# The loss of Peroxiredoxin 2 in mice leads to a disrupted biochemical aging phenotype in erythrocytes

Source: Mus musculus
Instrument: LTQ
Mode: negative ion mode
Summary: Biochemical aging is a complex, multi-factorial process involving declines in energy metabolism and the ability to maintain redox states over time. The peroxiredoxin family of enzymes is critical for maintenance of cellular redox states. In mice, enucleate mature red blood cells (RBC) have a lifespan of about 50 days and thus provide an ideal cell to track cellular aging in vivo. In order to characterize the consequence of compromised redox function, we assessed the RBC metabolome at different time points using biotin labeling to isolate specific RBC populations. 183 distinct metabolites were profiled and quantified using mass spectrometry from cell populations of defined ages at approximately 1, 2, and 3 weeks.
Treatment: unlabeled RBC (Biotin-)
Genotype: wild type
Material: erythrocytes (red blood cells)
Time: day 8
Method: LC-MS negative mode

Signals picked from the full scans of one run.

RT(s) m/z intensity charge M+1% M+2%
117 221.1 2.7e3 - - -
118 120.3 3.6e3 - - -
118 266.1 1.7e3 - - -
118 178.1 1.1e4 - - -
118 259.0 1.4e3 - - -
118 330.6 2.4e3 1 35 -
118 365.2 1.3e3 - - -
119 193.1 2.7e3 - - -
119 264.2 1.7e3 - - -
119 328.6 1.5e3 - - -
120 244.8 2.7e3 - - -
120 363.1 2.1e3 - - -
120 206.1 1.8e3 - - -
120 205.1 7.1e3 - - -
121 316.5 2.4e3 - - -
121 443.1 8.4e3 - - -
121 334.7 1.4e3 - - -
121 465.1 1.4e3 - - -
123 329.4 1.8e3 - - -
123 301.2 1.7e3 - - -
123 429.1 1.4e3 - - -
123 366.5 1.3e3 - - -
123 444.2 2.3e3 - - -
123 427.0 2.0e3 1 46 -
124 378.7 1.4e3 - - -
125 758.2 3.0e3 - - -
125 246.9 1.4e3 - - -
126 222.1 2.3e3 - - -
126 328.6 2.0e3 - - -
126 294.9 1.5e3 - - -
127 486.3 1.5e3 - - -
128 670.2 1.6e3 - - -
128 455.2 2.6e3 1 24 -
128 373.1 1.8e3 - - -
128 625.1 9.0e3 - - -
128 439.2 7.8e3 1 40 9
128 230.1 3.7e3 - - -
128 156.4 3.4e3 - - -
128 628.2 3.0e3 - - -
128 462.3 2.7e3 - - -
128 463.2 2.0e3 - - -
128 286.5 2.0e3 - - -
128 307.9 2.0e3 - - -
128 276.2 1.9e3 - - -
128 293.0 1.8e3 - - -
128 427.0 1.8e3 1 44 -
128 835.8 1.7e3 - - -
128 363.1 1.6e3 - - -
129 292.0 5.7e3 1 24 19
129 647.6 4.3e3 1 62 -
129 939.0 3.7e3 1 70 -
129 477.3 2.9e3 1 43 -
129 834.4 2.5e3 - - -
129 291.0 2.1e3 - - -
129 244.2 2.1e3 - - -
129 268.4 2.0e3 - - -
129 191.1 1.9e3 - - -
129 226.1 1.9e3 - - -
129 252.3 1.9e3 - - -
129 267.2 1.8e3 - - -
129 249.1 1.7e3 - - -
129 373.5 1.6e3 - - -
129 327.0 1.4e3 - - -
129 339.2 8.7e3 1 24 -
129 415.2 7.6e3 - - -
129 624.1 5.0e3 - - -
129 438.2 2.6e3 - - -
129 648.0 2.2e3 - - -
129 646.6 1.6e3 - - -
130 206.2 5.2e3 - - -
130 298.3 1.4e3 - - -
130 203.1 5.9e3 1 23 -
131 216.2 1.5e3 - - -
132 251.1 1.7e3 - - -
132 325.7 1.3e3 - - -
132 381.2 1.6e3 1 33 -
133 192.1 4.5e3 - - -
134 784.1 5.6e3 1 31 -
134 316.6 2.4e3 - - -
134 265.2 1.4e3 - - -
135 191.1 2.8e3 - - -
135 244.2 1.7e3 - - -
135 246.2 1.5e3 - - -
136 328.8 2.9e3 - - -
136 529.4 1.8e3 - - -
136 259.0 1.7e3 - - -
136 332.7 1.5e3 - - -
137 282.5 3.5e3 - - -
137 266.7 1.8e3 - - -
137 327.2 1.4e3 - - -
138 417.3 2.3e3 - - -
139 363.2 1.3e3 - - -
140 312.7 2.0e3 - - -
140 194.0 1.6e3 - - -
141 300.5 1.6e3 - - -
141 476.1 1.5e3 1 50 -
141 383.2 7.5e3 - - -
142 372.8 1.7e3 - - -
143 330.6 2.0e3 - - -
143 267.1 2.0e3 - - -
